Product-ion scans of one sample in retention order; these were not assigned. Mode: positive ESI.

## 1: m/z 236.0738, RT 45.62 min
"Mass","Height"
"219.0830","100"
"57.0751","82"
"180.0480","79"
"95.0181","57"
"141.0470","56"
"102.0991","27"
"179.1311","24"
"104.0601","20"
"58.0140","19"
"218.1060","16"
"56.0050","13"
"135.1031","11"
"76.9510","10"
"208.2100","9"

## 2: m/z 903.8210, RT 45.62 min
"Mass","Height"
"604.5770","100"
"603.5811","36"
"602.6230","15"
"606.6320","13"
"109.0280","6"
"605.5440","6"
"265.2491","6"
"601.6171","6"
"97.0931","5"
"266.2020","5"
"81.1030","4"
"339.3291","4"
"121.0210","3"

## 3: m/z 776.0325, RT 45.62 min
"Mass","Height"
"512.8760","100"
"428.7840","54"
"717.9730","51"
"485.8470","46"
"544.9500","46"
"607.9451","45"
"581.0200","45"
"470.6990","45"
"516.6830","32"
"102.1050","29"
"443.8121","28"
"554.8510","23"
"471.0970","20"
"386.9250","17"

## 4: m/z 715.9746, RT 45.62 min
"Mass","Height"
"510.9770","100"
"384.7761","99"
"426.8080","91"
"578.9300","72"
"468.8880","68"
"606.0200","47"
"356.7080","44"
"542.9300","42"
"483.8880","37"
"441.7340","34"
"514.8340","33"
"591.9430","27"
"425.8360","22"
"564.9530","16"

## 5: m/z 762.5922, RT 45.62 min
"Mass","Height"
"184.0370","100"
"185.0300","25"
"186.0140","14"
"86.0180","3"

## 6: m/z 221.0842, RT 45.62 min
"Mass","Height"
"149.0090","100"
"91.0720","24"
"73.0081","22"
"75.0910","11"
"93.0270","11"
"177.0780","9"
"121.0690","7"
"209.0841","6"
"57.0261","4"
"205.0280","4"
"88.9580","4"
"163.0950","4"
"44.9210","4"
"135.0651","3"

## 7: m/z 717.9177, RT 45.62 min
"Mass","Height"
"512.8810","100"
"428.8831","69"
"580.9380","67"
"470.8850","61"
"523.8870","58"
"386.8311","54"
"544.8610","41"
"607.9400","39"
"384.8321","37"
"565.9360","30"
"516.8480","30"
"400.7650","28"
"485.8951","27"
"443.0130","23"

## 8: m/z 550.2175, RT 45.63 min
"Mass","Height"
"384.7710","100"
"426.8181","62"
"468.8921","41"
"356.7520","31"
"510.9261","17"
"239.1160","8"
"240.0210","7"
"222.1040","6"
"225.0290","4"
"241.9630","4"
"300.1020","4"
"241.0820","4"
"383.8580","4"
"221.0890","4"

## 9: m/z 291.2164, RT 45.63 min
"Mass","Height"
"121.0130","100"
"196.9450","46"
"122.9951","37"
"56.9850","36"
"109.0410","32"
"105.1250","27"
"175.1360","22"
"58.9620","21"
"273.1240","18"
"213.1010","18"
"71.0190","15"
"81.0600","13"
"245.1770","13"
"230.8301","13"

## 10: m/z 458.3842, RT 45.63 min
"Mass","Height"
"308.3800","100"
"127.0950","94"
"88.0910","87"
"203.0290","40"
"73.9480","32"
"181.1241","32"
"102.0801","29"
"109.1210","24"
"397.8890","19"
"202.0380","19"
"416.8871","16"
"88.9180","15"
"354.3640","14"
"339.3530","14"

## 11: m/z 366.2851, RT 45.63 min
"Mass","Height"
"88.0730","100"
"56.9651","52"
"264.0560","27"
"101.0570","24"
"69.0100","18"
"349.4300","18"
"111.1381","15"
"117.0831","15"
"214.0940","15"
"149.0310","14"
"349.0950","14"
"114.1210","13"
"102.0441","12"
"99.0731","11"

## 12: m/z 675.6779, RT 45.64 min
"Mass","Height"
"369.4030","100"
"551.9440","56"
"509.9521","48"
"467.7990","44"
"425.9200","39"
"383.8011","34"
"184.0790","22"
"525.0031","22"
"355.6931","18"
"398.7780","15"
"482.8130","14"
"440.7570","14"
"147.0730","13"
"399.7050","12"

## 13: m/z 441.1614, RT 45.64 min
"Mass","Height"
"99.0751","100"
"352.1090","38"
"356.8300","31"
"370.7390","14"
"56.9060","8"
"398.8380","8"
"159.0701","7"
"381.1271","5"
"83.0621","4"
"354.6790","4"
"265.2420","4"
"180.9520","4"
"283.0921","3"
"369.9760","3"

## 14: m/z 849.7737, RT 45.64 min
"Mass","Height"
"576.5361","100"
"550.5250","77"
"578.6431","47"
"575.6411","45"
"549.4581","34"
"552.5300","30"
"577.5030","24"
"184.0820","18"
"95.0880","17"
"70.9970","11"
"551.2520","11"
"97.0400","10"
"551.6090","9"
"81.0961","9"

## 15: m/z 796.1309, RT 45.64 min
"Mass","Height"
"102.0981","100"
"184.1620","33"
"553.0400","18"
"510.9200","6"
"103.0670","6"
"384.8960","4"
"585.1460","4"
"737.2781","4"
"400.6790","4"
"652.7960","4"
"717.9051","3"
"506.0891","3"
"464.5670","3"
"477.3380","3"

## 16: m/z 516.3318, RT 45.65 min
"Mass","Height"
"102.1201","100"
"103.0600","28"
"239.0650","23"
"224.9561","22"
"221.0800","20"
"85.0300","14"
"119.0311","14"
"90.9900","13"
"88.0780","12"
"355.0650","11"
"72.9780","10"
"284.8550","9"
"120.1061","7"
"109.1431","7"

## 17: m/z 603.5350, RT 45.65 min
"Mass","Height"
"81.0920","100"
"95.0380","98"
"121.0390","97"
"83.0790","96"
"265.2440","89"
"135.0771","82"
"69.0500","67"
"109.0830","67"
"97.1031","65"
"247.1450","41"
"111.0680","41"
"67.0660","34"
"149.1430","30"
"151.1280","25"

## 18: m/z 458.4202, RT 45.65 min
"Mass","Height"
"88.1210","100"
"308.3730","79"
"203.1801","44"
"181.0170","30"
"358.8951","23"
"359.4400","19"
"73.9780","18"
"199.1690","17"
"403.2450","16"
"109.1010","13"
"311.3020","11"
"202.8220","11"
"315.3500","10"
"185.0430","10"

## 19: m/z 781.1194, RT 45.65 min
"Mass","Height"
"88.0460","100"
"598.5150","67"
"184.1391","64"
"551.8920","57"
"524.8590","41"
"552.2510","38"
"467.8860","33"
"576.4960","29"
"509.9120","29"
"722.4791","26"
"183.8170","26"
"146.8951","21"
"587.9200","19"
"383.8101","18"

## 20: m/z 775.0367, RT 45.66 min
"Mass","Height"
"315.3720","100"
"314.3250","42"
"509.9521","18"
"513.8860","17"
"541.9280","13"
"715.0081","13"
"577.8990","13"
"605.1120","12"
"482.8271","9"
"383.7960","9"
"525.7400","8"
"184.0580","8"
"355.8310","7"
"467.8610","7"

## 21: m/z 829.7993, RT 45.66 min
"Mass","Height"
"570.5580","100"
"523.4930","44"
"184.0291","15"
"95.0650","5"
"225.0970","4"
"272.2111","4"

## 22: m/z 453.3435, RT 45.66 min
"Mass","Height"
"435.3540","100"
"209.1741","33"
"210.1080","20"
"336.3670","14"
"102.1321","13"
"95.1080","12"
"100.0860","9"
"355.6631","9"
"417.3681","7"
"411.2820","7"
"148.9920","6"
"227.1720","6"
"334.1930","6"
"276.6951","6"

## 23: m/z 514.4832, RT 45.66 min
"Mass","Height"
"88.0330","100"
"386.0400","15"
"399.8810","13"
"371.6800","11"
"385.6980","8"
"497.6770","6"
"459.3091","6"
"399.3560","5"
"431.7171","5"
"356.8190","5"
"357.9090","4"
"427.1721","4"
"432.0821","4"
"421.0191","4"

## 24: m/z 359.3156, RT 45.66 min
"Mass","Height"
"99.0551","100"
"100.0110","37"
"270.0030","13"
"56.9981","11"
"54.9410","9"
"341.2451","8"
"95.0480","8"
"340.9431","7"
"72.9761","6"
"71.0890","6"
"85.0731","5"
"83.1200","4"
"225.9930","4"
"177.0360","4"

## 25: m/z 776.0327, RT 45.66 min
"Mass","Height"
"513.8120","100"
"554.9730","76"
"550.0560","74"
"545.7661","70"
"719.1290","68"
"544.7200","58"
"517.8000","58"
"387.0911","55"
"470.8270","54"
"518.5140","53"
"513.0281","48"
"581.8190","47"
"516.7321","43"
"582.1740","39"

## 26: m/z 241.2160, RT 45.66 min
"Mass","Height"
"223.0630","100"
"57.0450","71"
"69.0180","60"
"54.8950","60"
"83.0920","54"
"97.0921","42"
"199.0711","39"
"109.1160","38"
"185.0800","36"
"121.0270","33"
"157.0920","28"
"213.1790","28"
"92.9870","27"
"107.0131","25"

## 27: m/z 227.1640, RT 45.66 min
"Mass","Height"
"54.9100","100"
"83.0530","51"
"72.9361","22"
"100.0900","7"
"56.9180","4"
"209.0911","4"
"121.1141","3"

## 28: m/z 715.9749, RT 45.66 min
"Mass","Height"
"511.8800","100"
"469.8380","63"
"385.8160","57"
"606.9860","55"
"427.7950","50"
"543.9020","48"
"400.8181","47"
"515.8931","45"
"580.2010","40"
"426.8960","38"
"565.8920","37"
"579.8130","31"
"357.6740","31"
"468.8490","29"

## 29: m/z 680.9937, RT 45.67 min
"Mass","Height"
"556.9971","100"
"514.9370","95"
"473.0250","74"
"238.9621","69"
"430.7550","60"
"513.9440","47"
"403.7801","42"
"528.8591","35"
"312.3281","33"
"588.9970","28"
"512.8151","26"
"167.0230","25"
"405.0040","24"
"471.7461","23"

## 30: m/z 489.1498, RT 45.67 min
"Mass","Height"
"104.9800","100"
"122.9771","98"
"74.1010","62"
"411.2330","31"
"419.1701","28"
"284.9250","22"
"393.1871","20"
"429.2040","18"
"471.4470","17"
"166.9980","15"
"401.1740","15"
"404.8140","12"
"405.2810","12"
"353.7100","12"

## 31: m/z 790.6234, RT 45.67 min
"Mass","Height"
"184.0820","100"
"184.9641","15"
"186.1871","11"
"607.5040","8"
"142.1130","7"
"731.4901","7"
"326.3660","3"
"649.8660","3"
"649.3940","3"

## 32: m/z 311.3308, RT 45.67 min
"Mass","Height"
"239.0950","100"
"221.0491","70"
"225.0681","40"
"91.1090","19"
"73.0021","17"
"68.9820","8"
"56.9431","6"
"227.0850","6"
"97.1321","6"
"83.1141","5"
"71.0540","3"

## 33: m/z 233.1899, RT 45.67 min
"Mass","Height"
"56.9711","100"
"177.1550","81"
"58.9780","53"
"135.1710","51"
"178.0500","48"
"105.0631","48"
"121.1151","43"
"191.0181","40"
"69.0730","38"
"160.9451","34"
"173.0340","33"
"205.1981","32"
"107.0621","31"
"100.9791","27"

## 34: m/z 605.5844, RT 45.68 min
"Mass","Height"
"299.3231","100"
"570.4880","91"
"81.0100","89"
"95.0411","88"
"97.0600","81"
"83.0651","79"
"71.0520","58"
"265.2940","52"
"67.0250","46"
"69.0191","44"
"111.0590","40"
"123.0540","40"
"121.0720","31"
"137.0370","21"

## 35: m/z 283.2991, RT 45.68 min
"Mass","Height"
"142.0271","100"
"88.0981","39"
"54.9051","11"

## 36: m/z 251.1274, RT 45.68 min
"Mass","Height"
"58.9591","100"
"98.9550","23"
"148.9821","17"
"233.1080","15"
"95.0321","11"
"56.9841","10"
"120.0920","7"
"152.9490","7"
"191.1011","6"
"195.1631","5"
"121.0770","4"
"163.1171","4"
"175.0900","4"
"208.9431","3"

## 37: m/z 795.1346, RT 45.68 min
"Mass","Height"
"102.1100","100"
"184.0511","23"
"551.8300","15"
"552.2090","11"
"123.0631","7"
"439.7510","5"
"558.4111","5"
"425.7260","5"
"397.3630","5"
"202.2070","4"
"665.0720","4"
"699.4620","4"
"716.8010","4"
"586.8780","4"

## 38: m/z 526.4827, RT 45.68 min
"Mass","Height"
"100.0810","100"
"102.0690","74"
"89.1090","56"
"401.1010","42"
"372.7910","38"
"184.1460","32"
"123.1510","28"
"334.6581","24"
"476.5250","24"
"375.8721","23"
"133.0450","22"
"327.4040","21"
"399.7200","21"
"442.7451","20"

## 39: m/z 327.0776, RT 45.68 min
"Mass","Height"
"221.0201","100"
"239.0260","90"
"225.0720","38"
"98.9230","30"
"56.9830","12"
"233.9851","8"
"91.0510","8"
"102.1360","7"
"252.0691","7"
"72.9490","6"
"228.9921","6"
"70.9700","5"
"123.1360","5"
"154.1920","5"

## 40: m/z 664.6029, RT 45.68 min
"Mass","Height"
"552.3480","100"
"496.2900","90"
"541.0500","62"
"622.9210","54"
"608.5190","45"
"495.3230","44"
"414.7841","41"
"498.8510","38"
"513.7670","37"
"471.7711","26"
"456.8990","24"
"429.6860","20"
"527.9061","15"
"551.2220","15"

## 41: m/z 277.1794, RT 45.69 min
"Mass","Height"
"236.0681","100"
"56.9641","62"
"161.9790","32"
"159.9930","25"
"204.0001","24"
"260.2681","24"
"232.2340","22"
"164.9560","19"
"158.9680","19"
"217.1041","19"
"221.9430","18"
"190.2201","16"
"109.0920","15"
"163.1520","14"

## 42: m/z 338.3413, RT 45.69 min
"Mass","Height"
"56.9831","100"
"249.0980","71"
"100.0670","51"
"83.1070","41"
"210.1160","37"
"221.0760","34"
"182.0951","32"
"165.0800","31"
"213.1080","30"
"276.9080","29"
"267.1750","29"
"97.0451","29"
"227.1710","27"
"68.9931","23"

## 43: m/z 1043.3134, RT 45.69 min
"Mass","Height"
"552.9611","100"
"426.7290","58"
"510.8500","53"
"468.8150","52"
"356.8250","42"
"483.9450","30"
"441.8121","28"
"384.8820","26"
"525.8630","25"
"584.9780","25"
"553.5580","16"
"552.1050","14"
"518.6720","14"
"551.7390","13"

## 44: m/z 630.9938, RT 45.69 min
"Mass","Height"
"371.7870","100"
"356.9880","80"
"506.7111","59"
"482.9230","49"
"422.7870","42"
"549.0601","40"
"464.8640","37"
"455.8720","37"
"521.9140","32"
"352.7900","30"
"441.0410","29"
"355.9210","22"
"413.6580","19"
"423.3231","18"

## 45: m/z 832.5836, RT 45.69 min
"Mass","Height"
"649.5320","100"
"184.0390","97"
"355.1380","45"
"299.0591","16"
"146.9300","14"
"773.4190","11"
"358.9961","10"
"627.6910","9"
"773.7750","8"
"238.9660","6"
"111.0730","6"
"550.8800","6"
"182.0320","5"
"414.8600","4"

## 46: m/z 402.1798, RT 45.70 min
"Mass","Height"
"295.9991","100"
"226.0060","96"
"225.0430","89"
"98.9020","60"
"240.0370","59"
"222.1200","55"
"239.1090","51"
"299.9910","49"
"221.1070","37"
"148.9710","32"
"294.9910","28"
"171.1140","27"
"100.0290","26"
"167.0160","23"

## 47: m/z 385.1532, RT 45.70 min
"Mass","Height"
"227.0390","100"
"225.1080","58"
"241.0110","38"
"226.0620","31"
"223.0130","27"
"148.9690","25"
"301.0370","24"
"166.9411","23"
"72.9500","22"
"297.0520","21"
"299.0870","20"
"239.1690","20"
"220.9420","19"
"91.1160","19"

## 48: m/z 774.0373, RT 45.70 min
"Mass","Height"
"239.1100","100"
"221.0361","68"
"299.1230","61"
"225.0160","54"
"369.0810","38"
"295.0070","34"
"149.0160","27"
"184.1151","18"
"73.0340","16"
"602.0790","14"
"167.0810","13"
"772.0051","11"
"479.6571","10"
"510.8021","9"

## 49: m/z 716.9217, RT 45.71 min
"Mass","Height"
"511.8870","100"
"579.9610","66"
"515.8980","53"
"427.7890","44"
"399.7361","41"
"385.9940","41"
"385.6710","39"
"606.9760","39"
"522.9950","38"
"426.8460","37"
"400.6920","35"
"470.0190","34"
"484.7350","33"
"564.8900","26"

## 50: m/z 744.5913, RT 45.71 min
"Mass","Height"
"184.0921","100"
"603.6180","14"
"539.9310","9"
"621.6910","6"
"512.8870","4"
"497.9880","4"
"86.0080","3"

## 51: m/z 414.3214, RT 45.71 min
"Mass","Height"
"102.1311","100"
"308.2090","36"
"59.9330","16"
"88.0750","14"
"358.8481","13"
"85.1180","9"
"57.0860","7"
"145.1051","6"
"128.9410","6"
"102.9450","6"
"396.2650","4"
"354.4211","4"
"111.1341","4"
"337.2121","4"

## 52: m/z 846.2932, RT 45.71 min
"Mass","Height"
"239.0110","100"
"221.0380","55"
"549.5360","42"
"225.0771","37"
"184.0740","36"
"226.9161","33"
"149.1030","28"
"369.0250","26"
"547.5600","26"
"286.1251","23"
"575.4780","22"
"295.3100","19"
"463.4480","16"
"299.2101","14"

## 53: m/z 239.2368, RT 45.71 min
"Mass","Height"
"221.1500","100"
"91.0580","67"
"73.0450","38"
"105.0310","32"
"89.0940","27"
"56.9400","22"
"95.0560","20"
"123.1110","16"
"109.0130","11"
"119.1180","10"
"85.0150","10"
"70.9341","9"
"81.0870","8"
"69.0881","8"

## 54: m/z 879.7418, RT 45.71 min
"Mass","Height"
"578.6010","100"
"580.5880","80"
"606.6171","74"
"579.6310","63"
"577.5270","46"
"605.5801","38"
"184.0251","18"
"97.0440","10"
"83.0730","8"
"109.0690","7"
"265.2060","7"
"607.2131","7"
"123.0640","7"
"597.4300","7"

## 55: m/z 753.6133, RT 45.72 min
"Mass","Height"
"184.1250","100"
"185.1150","31"
"185.8580","6"
"186.1790","5"
"570.5700","4"
"86.0280","4"

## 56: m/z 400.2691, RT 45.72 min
"Mass","Height"
"88.0950","100"
"249.2310","51"
"267.1860","43"
"277.2841","43"
"57.0161","30"
"239.2210","19"
"295.1450","17"
"71.0720","16"
"111.0830","14"
"102.1220","13"
"221.0450","13"
"101.1281","12"
"199.0540","12"
"165.0590","11"

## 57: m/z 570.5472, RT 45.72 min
"Mass","Height"
"94.9761","100"
"225.2490","79"
"81.0270","74"
"272.2680","68"
"70.9770","62"
"109.0960","48"
"123.0630","43"
"111.1021","34"
"83.0180","32"
"69.0550","30"
"135.0901","30"
"67.0401","25"
"89.0830","23"
"133.0050","19"

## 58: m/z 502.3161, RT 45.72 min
"Mass","Height"
"87.9701","100"
"73.9891","13"
"119.0560","6"
"308.1010","5"
"484.5240","4"
"133.1151","3"
"237.8660","3"

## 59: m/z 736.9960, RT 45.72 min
"Mass","Height"
"658.8600","100"
"553.0441","64"
"88.0800","63"
"619.9731","57"
"510.8811","54"
"426.7770","53"
"468.7760","51"
"525.9680","41"
"384.7460","35"
"356.7101","30"
"585.1630","28"
"616.8760","26"
"399.8181","24"
"453.9030","22"

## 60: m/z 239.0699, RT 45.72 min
"Mass","Height"
"221.0551","100"
"91.0171","53"
"72.9260","41"
"89.0260","39"
"56.9641","35"
"105.1070","31"
"95.0380","20"
"109.0710","14"
"163.0401","13"
"122.9900","12"
"68.9991","12"
"133.0830","11"
"55.0200","10"
"150.9081","9"

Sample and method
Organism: Homo sapiens
Acquired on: Orbitrap Eclipse
Study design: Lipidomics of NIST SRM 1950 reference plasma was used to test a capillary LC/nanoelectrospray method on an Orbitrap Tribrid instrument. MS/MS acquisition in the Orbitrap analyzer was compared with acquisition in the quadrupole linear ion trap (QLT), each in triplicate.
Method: MS/MS in quadrupole linear ion trap
Material: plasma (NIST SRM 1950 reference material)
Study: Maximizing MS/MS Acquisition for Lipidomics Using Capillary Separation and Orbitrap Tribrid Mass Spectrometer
